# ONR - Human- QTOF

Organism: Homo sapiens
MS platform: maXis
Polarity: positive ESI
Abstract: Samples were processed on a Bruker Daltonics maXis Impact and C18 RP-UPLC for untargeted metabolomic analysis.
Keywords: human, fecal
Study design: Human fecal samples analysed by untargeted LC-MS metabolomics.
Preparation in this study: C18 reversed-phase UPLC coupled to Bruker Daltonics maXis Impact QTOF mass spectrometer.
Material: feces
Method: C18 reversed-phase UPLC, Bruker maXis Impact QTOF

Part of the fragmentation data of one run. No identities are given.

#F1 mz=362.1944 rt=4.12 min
89.061, 119
133.087, 56
145.018, 42
163.029, 47
189.045, 75
207.056, 58
233.072, 92
251.084, 58
277.099, 75
337.675, 41
359.187, 43
359.687, 175
360.187, 44
362.195, 1000

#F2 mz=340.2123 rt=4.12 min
71.049, 23
73.030, 412
74.032, 23
80.055, 111
87.045, 135
89.061, 1000
90.064, 57
102.068, 150
124.081, 81
131.071, 21
133.087, 451
134.091, 22
177.113, 118
217.100, 22

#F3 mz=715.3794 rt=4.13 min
657.374, 27
658.378, 8
715.380, 1000

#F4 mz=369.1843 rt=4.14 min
87.045, 63
89.061, 344
103.040, 149
133.087, 344
139.050, 58
166.087, 55
177.114, 152
189.047, 97
203.078, 50
207.056, 57
261.132, 45
349.185, 73
350.190, 68
369.184, 1000

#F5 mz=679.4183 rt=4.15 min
81.034, 255
89.060, 577
105.071, 350
125.060, 256
131.086, 287
133.087, 1000
149.097, 281
151.078, 334
177.113, 399
180.105, 305
291.174, 353
309.185, 333
331.166, 949
373.180, 281

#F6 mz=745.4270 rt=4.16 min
745.428, 1000
745.793, 10

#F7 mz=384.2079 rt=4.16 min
89.061, 53
133.087, 49
145.019, 14
177.114, 23
189.046, 21
207.057, 21
233.072, 40
251.083, 19
277.099, 25
359.688, 15
381.199, 30
381.701, 72
382.203, 22
384.208, 1000

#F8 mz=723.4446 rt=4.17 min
87.045, 117
89.061, 589
90.064, 28
131.072, 91
133.087, 1000
134.090, 67
175.099, 89
177.114, 390
178.117, 35
219.126, 29
221.141, 80
265.167, 30
309.193, 27
723.441, 27

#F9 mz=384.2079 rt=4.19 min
89.061, 57
133.087, 54
163.028, 17
177.114, 22
180.103, 15
189.047, 17
207.056, 19
233.072, 30
251.082, 22
260.154, 62
359.686, 14
381.199, 24
381.702, 75
384.207, 1000

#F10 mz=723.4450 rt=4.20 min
81.034, 324
89.061, 751
123.081, 314
125.060, 307
131.086, 420
133.087, 1000
143.086, 245
149.099, 275
155.071, 243
161.098, 235
167.108, 242
177.114, 443
180.103, 236
195.104, 271

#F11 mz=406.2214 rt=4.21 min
89.061, 37
133.087, 33
177.115, 20
189.044, 11
196.088, 8
207.056, 10
233.072, 20
251.083, 15
277.100, 17
381.701, 11
403.213, 34
403.715, 55
404.215, 18
406.221, 1000

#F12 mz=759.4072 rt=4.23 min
81.035, 32
123.082, 34
125.062, 37
131.086, 40
133.102, 35
141.091, 33
149.098, 37
155.072, 62
177.092, 32
180.103, 31
263.168, 30
303.175, 55
757.428, 84
759.406, 1000

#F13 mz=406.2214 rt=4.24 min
89.060, 49
133.087, 33
177.114, 22
180.104, 15
189.046, 17
207.057, 16
233.072, 20
251.084, 16
277.099, 24
381.701, 16
403.214, 35
403.714, 60
404.213, 17
406.221, 1000

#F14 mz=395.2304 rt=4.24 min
86.098, 99
87.045, 125
89.061, 1000
120.081, 73
131.072, 73
133.087, 917
134.093, 64
144.078, 122
177.114, 447
180.103, 220
221.141, 81
272.131, 112
349.183, 69
393.214, 281

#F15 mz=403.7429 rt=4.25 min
89.061, 623
103.040, 1000
133.087, 659
144.080, 156
174.074, 144
177.113, 310
180.104, 157
189.046, 181
218.100, 144
233.073, 284
251.082, 172
262.131, 167
277.099, 219
381.199, 190

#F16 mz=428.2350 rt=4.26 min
89.061, 28
133.087, 29
144.078, 8
177.114, 20
180.104, 7
189.046, 8
233.073, 11
277.100, 12
305.152, 8
403.213, 9
425.227, 50
425.728, 46
426.229, 14
428.235, 1000

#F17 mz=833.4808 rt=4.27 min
833.481, 1000

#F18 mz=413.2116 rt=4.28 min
80.054, 62
87.045, 160
89.061, 1000
102.068, 64
124.081, 86
131.072, 74
133.087, 930
134.091, 65
144.078, 96
177.114, 339
349.187, 71
393.214, 296
394.217, 125
413.211, 409

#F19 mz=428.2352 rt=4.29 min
89.061, 39
133.087, 36
144.079, 9
177.115, 14
189.045, 9
196.088, 8
207.056, 10
233.073, 17
277.099, 17
403.214, 11
425.226, 53
425.728, 44
426.229, 15
428.235, 1000

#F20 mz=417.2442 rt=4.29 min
89.061, 1000
133.087, 973
134.090, 74
144.079, 145
177.114, 460
178.118, 73
180.104, 274
206.119, 69
220.136, 141
221.140, 146
233.079, 146
287.146, 74
293.154, 152
393.216, 94

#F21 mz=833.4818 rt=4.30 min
131.087, 5
155.073, 7
193.125, 5
831.465, 5
833.480, 1000

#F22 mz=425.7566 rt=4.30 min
87.045, 102
89.061, 406
103.040, 607
133.087, 461
144.078, 103
164.073, 244
177.114, 244
180.104, 1000
181.107, 681
189.045, 98
233.073, 180
300.137, 106
301.129, 111
403.214, 114

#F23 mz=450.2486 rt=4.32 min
89.061, 25
133.087, 24
144.079, 8
177.114, 16
180.104, 9
196.088, 5
233.074, 9
277.099, 8
425.226, 8
447.239, 57
447.741, 34
448.241, 13
450.248, 1000

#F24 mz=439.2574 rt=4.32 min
87.045, 71
89.061, 869
131.072, 70
133.087, 1000
134.091, 100
144.078, 191
166.092, 72
177.114, 584
221.141, 155
393.213, 68
419.231, 60
435.225, 63
436.228, 70
437.240, 290

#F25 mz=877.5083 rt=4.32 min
877.508, 1000

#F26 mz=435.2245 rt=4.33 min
80.056, 82
87.045, 130
89.061, 1000
102.069, 132
124.081, 86
131.072, 106
133.087, 925
144.079, 112
164.074, 80
177.114, 470
180.104, 84
221.139, 80
393.216, 192
435.225, 649

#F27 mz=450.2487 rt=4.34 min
89.060, 28
133.087, 29
144.078, 12
177.114, 20
180.104, 23
196.088, 7
233.073, 11
251.086, 6
277.101, 9
425.227, 9
447.239, 68
447.741, 36
448.244, 13
450.248, 1000

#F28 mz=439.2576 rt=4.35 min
87.045, 105
89.061, 867
131.071, 82
133.087, 1000
134.091, 79
144.079, 229
164.073, 75
177.114, 517
178.118, 80
180.103, 208
221.140, 111
287.149, 69
393.215, 89
437.241, 427

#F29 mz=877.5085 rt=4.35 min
81.035, 8
123.082, 8
125.062, 9
131.087, 14
133.102, 9
141.092, 8
149.098, 7
167.108, 7
169.092, 7
177.092, 10
193.124, 8
195.104, 6
875.491, 6
877.507, 1000

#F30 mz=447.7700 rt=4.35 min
87.045, 129
89.061, 707
102.069, 181
103.040, 547
124.081, 142
131.073, 95
133.088, 1000
144.077, 103
177.114, 292
180.104, 340
277.102, 92
421.226, 85
425.224, 102
437.242, 94

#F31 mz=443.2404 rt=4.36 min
87.045, 171
89.060, 544
103.040, 1000
124.078, 104
126.093, 104
133.088, 716
147.066, 167
151.065, 105
166.090, 124
177.114, 237
180.104, 857
301.161, 101
441.256, 108
443.238, 924

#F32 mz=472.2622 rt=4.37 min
89.061, 16
133.088, 23
144.079, 10
177.114, 12
277.100, 5
469.252, 43
469.755, 29
470.255, 13
472.262, 1000

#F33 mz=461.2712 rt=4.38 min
87.045, 80
89.061, 841
90.064, 62
131.072, 63
133.087, 1000
134.090, 76
144.079, 258
166.090, 77
177.114, 541
180.104, 52
221.141, 112
419.230, 52
437.241, 100
458.241, 69

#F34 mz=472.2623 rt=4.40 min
89.061, 38
103.039, 10
124.081, 11
133.087, 52
166.089, 9
177.114, 26
180.104, 10
192.104, 10
344.177, 21
345.180, 30
469.254, 48
469.755, 30
470.256, 14
472.262, 1000

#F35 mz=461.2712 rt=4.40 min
87.046, 181
89.061, 907
103.040, 141
124.078, 152
131.071, 121
133.088, 1000
144.079, 188
166.088, 118
177.114, 573
180.105, 265
221.142, 108
437.240, 167
459.231, 110
459.251, 111

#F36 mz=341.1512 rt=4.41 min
70.066, 45
120.081, 47
126.094, 42
129.102, 49
147.067, 74
180.102, 52
202.085, 89
217.073, 1000
218.078, 154
271.154, 191
273.172, 206
313.154, 46
339.239, 38
341.152, 601

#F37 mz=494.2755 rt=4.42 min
89.061, 15
133.087, 17
144.078, 7
177.114, 12
491.267, 32
491.768, 19
492.270, 9
494.275, 1000

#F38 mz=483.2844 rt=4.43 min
87.045, 67
89.061, 786
133.087, 1000
134.090, 66
144.078, 244
164.073, 71
166.092, 115
177.114, 601
178.118, 69
221.141, 145
345.148, 93
349.144, 80
480.255, 112
481.267, 274

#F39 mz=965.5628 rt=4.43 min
133.087, 5
155.071, 17
965.561, 1000

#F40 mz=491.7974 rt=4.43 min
89.061, 665
133.087, 1000
144.078, 462
166.091, 238
177.114, 537
180.104, 234
218.101, 140
221.141, 165
240.115, 122
251.085, 148
262.128, 157
277.101, 185
469.253, 195
488.774, 175

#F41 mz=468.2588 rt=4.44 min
73.029, 21
89.061, 77
102.069, 28
133.087, 86
156.079, 31
180.104, 38
271.148, 37
285.163, 121
286.169, 24
343.170, 159
344.177, 1000
345.180, 222
346.186, 28
468.255, 94

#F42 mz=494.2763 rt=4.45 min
73.029, 16
87.046, 22
89.061, 101
102.069, 40
124.082, 28
133.088, 137
177.114, 54
180.103, 27
398.348, 69
399.350, 18
491.270, 29
491.768, 24
492.264, 15
494.275, 1000

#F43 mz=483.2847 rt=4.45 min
89.061, 256
108.046, 126
133.088, 278
138.093, 503
168.068, 667
177.114, 167
182.083, 407
289.121, 244
304.122, 156
331.133, 106
345.150, 1000
346.152, 109
349.144, 784
481.271, 271

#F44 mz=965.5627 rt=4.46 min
81.034, 84
131.087, 96
149.099, 61
151.078, 86
155.072, 297
169.092, 71
175.115, 81
177.093, 68
191.095, 59
219.140, 66
221.121, 83
237.150, 63
303.140, 69
965.559, 1000

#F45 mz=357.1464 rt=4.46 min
84.082, 83
144.082, 141
233.039, 86
257.131, 86
281.128, 461
286.182, 156
287.148, 165
295.078, 117
299.139, 120
301.156, 83
325.121, 1000
326.124, 187
355.176, 113
357.145, 140

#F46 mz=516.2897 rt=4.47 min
89.061, 15
133.087, 19
144.079, 9
166.091, 6
177.114, 12
513.282, 26
513.783, 16
514.280, 9
516.290, 1000

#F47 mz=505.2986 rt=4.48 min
87.045, 76
89.061, 718
131.072, 59
133.088, 1000
134.092, 63
144.079, 270
166.091, 165
177.114, 551
178.118, 60
180.104, 59
221.141, 136
375.126, 72
481.266, 59
502.273, 109

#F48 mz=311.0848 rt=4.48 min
92.050, 186
108.046, 377
127.052, 39
141.055, 40
154.063, 99
155.070, 73
156.013, 394
156.079, 1000
157.082, 61
173.060, 98
218.026, 87
230.082, 45
245.106, 125
311.085, 170

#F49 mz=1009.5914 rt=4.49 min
81.036, 10
131.088, 14
149.098, 11
155.072, 18
167.107, 11
177.092, 11
219.139, 10
221.121, 12
319.172, 13
341.149, 21
1005.446, 31
1006.452, 44
1007.456, 19
1009.590, 1000

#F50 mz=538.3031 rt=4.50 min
89.061, 10
133.088, 15
144.079, 6
166.092, 5
177.114, 10
535.295, 23
535.796, 13
536.295, 7
538.303, 1000

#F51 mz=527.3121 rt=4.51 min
87.045, 66
89.061, 731
133.088, 1000
134.091, 77
144.079, 370
166.092, 171
177.114, 643
178.118, 66
221.141, 172
523.281, 52
523.781, 75
524.286, 248
524.785, 97
525.295, 224

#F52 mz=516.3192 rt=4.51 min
73.030, 177
80.056, 204
87.044, 144
89.061, 991
102.069, 313
124.082, 296
133.087, 1000
134.091, 71
146.096, 93
155.101, 72
177.114, 327
180.103, 53
193.052, 71
373.181, 78

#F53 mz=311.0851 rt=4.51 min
92.051, 220
108.045, 418
127.053, 23
141.054, 47
154.063, 128
155.071, 57
156.013, 374
156.079, 1000
157.081, 57
173.061, 119
218.026, 84
230.082, 59
245.107, 135
311.085, 162

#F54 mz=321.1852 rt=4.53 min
83.087, 161
108.082, 804
109.086, 61
126.093, 303
134.098, 56
136.077, 708
137.080, 67
150.093, 1000
151.096, 84
168.104, 713
178.089, 381
196.100, 241
233.168, 90
275.179, 71

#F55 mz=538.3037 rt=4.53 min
73.029, 22
80.056, 15
87.046, 21
89.061, 116
102.069, 44
124.082, 35
133.088, 152
134.091, 13
146.096, 13
155.102, 15
177.114, 46
535.296, 32
536.295, 15
538.303, 1000

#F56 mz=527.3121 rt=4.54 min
87.046, 175
89.061, 725
103.040, 122
124.082, 176
133.087, 705
144.079, 220
166.091, 185
168.104, 176
177.114, 481
180.104, 297
221.143, 206
343.169, 199
524.287, 165
525.296, 1000

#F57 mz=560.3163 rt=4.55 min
89.061, 11
133.088, 16
144.078, 8
166.092, 5
177.115, 10
557.307, 21
557.809, 12
558.311, 7
560.317, 1000

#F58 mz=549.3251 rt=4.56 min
87.046, 76
89.061, 809
133.087, 1000
134.090, 100
144.079, 364
166.092, 202
177.114, 641
178.117, 70
188.106, 76
221.141, 167
545.795, 77
546.297, 244
546.798, 119
547.297, 82

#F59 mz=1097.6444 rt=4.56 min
81.034, 10
131.088, 7
151.077, 7
155.072, 30
167.108, 9
177.099, 9
179.109, 7
191.095, 8
193.124, 9
195.109, 7
219.140, 9
245.159, 9
263.168, 7
1097.644, 1000

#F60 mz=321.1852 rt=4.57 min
108.082, 1000
126.093, 327
136.077, 704
150.094, 995
168.105, 705
178.088, 388
215.131, 838
230.214, 384
231.117, 240
246.143, 569
257.169, 536
274.147, 246
283.148, 304
301.160, 272

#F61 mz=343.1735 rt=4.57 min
84.079, 59
91.055, 64
110.071, 71
124.078, 113
149.099, 54
180.103, 74
188.165, 60
202.082, 50
215.118, 74
301.157, 57
315.052, 231
330.081, 62
341.198, 104
343.177, 1000

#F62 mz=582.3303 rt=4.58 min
89.061, 12
133.087, 16
144.079, 11
166.092, 6
177.114, 10
579.321, 21
579.825, 12
580.325, 7
582.330, 1000

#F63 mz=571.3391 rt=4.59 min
87.045, 66
89.061, 645
133.088, 1000
134.091, 73
144.079, 387
166.092, 230
177.114, 564
178.118, 60
188.105, 97
221.141, 168
567.808, 164
568.310, 307
568.811, 124
569.319, 168

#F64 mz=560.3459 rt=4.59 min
73.029, 81
80.056, 184
87.045, 117
89.061, 683
102.069, 333
111.074, 55
124.082, 255
131.072, 73
133.087, 1000
134.091, 71
146.096, 108
155.101, 64
177.115, 358
193.053, 70

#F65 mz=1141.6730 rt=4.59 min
81.034, 6
131.086, 6
141.057, 10
155.072, 44
159.068, 9
173.083, 13
191.097, 17
193.125, 7
205.110, 15
219.140, 8
221.121, 6
237.148, 8
289.183, 6
1141.672, 1000

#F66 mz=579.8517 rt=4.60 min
87.045, 77
89.061, 627
102.069, 142
103.041, 158
124.082, 142
133.088, 1000
144.079, 287
166.092, 184
177.114, 460
180.105, 68
188.106, 85
221.141, 130
577.339, 139
578.298, 167

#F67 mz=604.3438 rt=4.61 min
89.061, 11
133.087, 17
144.079, 11
166.092, 6
177.114, 11
180.104, 6
359.167, 10
601.336, 19
601.836, 12
602.339, 6
604.344, 1000

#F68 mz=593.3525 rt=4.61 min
89.061, 618
131.072, 48
133.088, 1000
134.091, 90
144.079, 406
166.092, 247
177.115, 612
178.119, 51
188.106, 83
221.141, 179
589.823, 356
590.323, 424
590.826, 160
591.321, 83

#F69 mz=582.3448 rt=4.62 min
73.030, 116
80.055, 124
87.045, 130
89.061, 652
102.069, 245
124.082, 261
133.088, 1000
134.091, 64
146.096, 121
155.100, 121
177.115, 321
579.352, 93
580.326, 57
580.351, 49

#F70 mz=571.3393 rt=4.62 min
89.061, 655
103.041, 251
133.088, 767
144.078, 214
155.072, 364
166.091, 216
177.116, 320
180.105, 255
303.143, 134
444.218, 878
445.226, 599
447.125, 142
568.348, 423
569.317, 1000

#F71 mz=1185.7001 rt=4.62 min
125.061, 5
131.088, 7
133.088, 8
141.092, 6
149.097, 5
151.078, 6
155.073, 21
173.084, 6
191.095, 7
193.125, 5
219.138, 7
265.147, 5
1185.700, 1000

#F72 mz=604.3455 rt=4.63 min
89.061, 48
102.069, 17
124.082, 15
133.088, 82
144.079, 13
155.101, 8
177.115, 34
180.105, 36
181.100, 10
303.174, 22
359.166, 15
601.335, 24
601.835, 11
604.344, 1000

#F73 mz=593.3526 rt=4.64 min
89.061, 681
133.088, 989
144.079, 402
166.092, 253
177.115, 505
221.140, 208
343.171, 1000
344.175, 341
466.242, 192
467.246, 116
589.823, 290
590.326, 478
590.826, 131
591.323, 482

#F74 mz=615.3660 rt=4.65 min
89.061, 694
131.072, 60
133.088, 1000
134.091, 75
144.079, 481
166.092, 256
177.115, 615
178.117, 64
188.105, 116
221.142, 165
611.836, 496
612.337, 537
612.840, 171
613.345, 195

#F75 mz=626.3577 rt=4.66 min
89.061, 22
133.088, 34
144.079, 11
177.114, 23
180.105, 14
466.241, 60
467.247, 40
468.254, 26
591.325, 15
623.041, 76
623.349, 20
623.851, 12
624.045, 20
626.358, 1000

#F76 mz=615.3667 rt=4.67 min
89.061, 675
133.088, 1000
144.079, 381
166.092, 225
177.115, 520
180.106, 144
221.142, 204
365.151, 307
490.237, 94
611.836, 377
612.338, 491
612.840, 151
613.312, 257
613.337, 243

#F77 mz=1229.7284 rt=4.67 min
105.072, 23
141.057, 37
155.072, 199
157.103, 22
173.083, 58
191.094, 60
205.111, 52
245.159, 23
289.183, 23
303.171, 22
367.165, 31
591.326, 113
592.328, 38
1229.726, 1000

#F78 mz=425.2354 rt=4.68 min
73.029, 178
89.061, 991
102.069, 224
124.082, 236
133.088, 1000
144.079, 229
177.114, 428
180.104, 278
301.160, 159
302.153, 507
393.215, 183
423.168, 310
423.231, 174
425.229, 199

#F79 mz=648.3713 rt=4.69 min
89.061, 17
133.088, 40
144.079, 13
166.091, 9
177.115, 20
188.106, 6
221.140, 5
502.260, 5
645.362, 25
645.864, 14
646.362, 9
648.371, 1000

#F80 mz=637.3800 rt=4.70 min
89.061, 625
133.088, 1000
144.079, 453
166.092, 304
177.115, 546
180.104, 128
221.142, 170
345.152, 208
346.156, 113
472.252, 149
633.849, 537
634.351, 560
634.856, 243
635.318, 321

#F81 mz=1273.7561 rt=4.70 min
131.088, 26
155.073, 64
167.110, 25
173.084, 26
177.094, 27
191.096, 29
219.141, 26
221.121, 27
343.170, 25
591.327, 99
592.332, 28
593.344, 129
594.344, 75
1273.754, 1000

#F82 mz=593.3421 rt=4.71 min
343.171, 1000
344.178, 842
345.181, 187
466.241, 64
467.247, 59
468.257, 174
469.263, 140
470.268, 39
591.327, 153
593.342, 278

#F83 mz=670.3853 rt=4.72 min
89.061, 17
133.088, 32
144.079, 17
166.092, 11
177.115, 17
180.104, 16
188.107, 7
303.174, 7
667.375, 26
667.880, 12
668.383, 8
670.385, 1000

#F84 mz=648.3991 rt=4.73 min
87.047, 115
89.061, 633
102.069, 226
124.082, 305
133.088, 1000
146.095, 98
166.090, 96
177.116, 327
180.105, 136
221.140, 100
344.175, 99
466.243, 90
502.265, 107
503.249, 107

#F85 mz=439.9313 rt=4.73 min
73.030, 227
89.061, 1000
103.040, 201
124.080, 273
126.092, 258
133.088, 969
136.078, 226
164.073, 198
165.094, 632
166.089, 356
177.114, 409
180.106, 306
437.240, 491
438.240, 292

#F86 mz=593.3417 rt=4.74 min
343.171, 1000
344.177, 865
345.182, 229
346.185, 27
466.241, 62
467.247, 57
468.256, 172
469.262, 138
470.270, 97
471.274, 21
591.326, 165
593.342, 268

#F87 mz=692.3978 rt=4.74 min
89.061, 12
133.088, 27
144.079, 16
166.092, 12
177.115, 15
188.105, 5
210.119, 6
221.142, 6
463.177, 5
689.388, 21
689.890, 13
690.392, 8
692.398, 1000

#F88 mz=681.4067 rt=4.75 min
89.061, 558
133.088, 1000
134.091, 88
144.079, 534
166.091, 352
177.115, 601
180.106, 93
188.105, 107
210.120, 87
221.141, 205
677.875, 896
678.378, 754
678.879, 215
679.374, 121

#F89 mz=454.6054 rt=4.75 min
73.029, 174
80.056, 163
89.061, 1000
102.069, 287
124.081, 212
133.088, 868
144.079, 146
146.096, 152
177.115, 398
180.105, 211
221.141, 137
349.189, 159
393.215, 165
437.241, 166

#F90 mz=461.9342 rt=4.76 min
73.030, 166
87.045, 170
89.061, 808
102.069, 231
124.081, 213
133.087, 1000
144.078, 270
152.063, 86
166.090, 183
174.076, 112
177.115, 523
180.104, 108
221.141, 174
459.239, 138

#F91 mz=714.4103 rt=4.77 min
89.061, 15
131.087, 6
133.088, 26
144.079, 12
166.092, 14
177.113, 15
180.105, 10
188.106, 6
221.143, 6
289.088, 8
711.401, 19
711.900, 12
712.408, 5
714.411, 1000
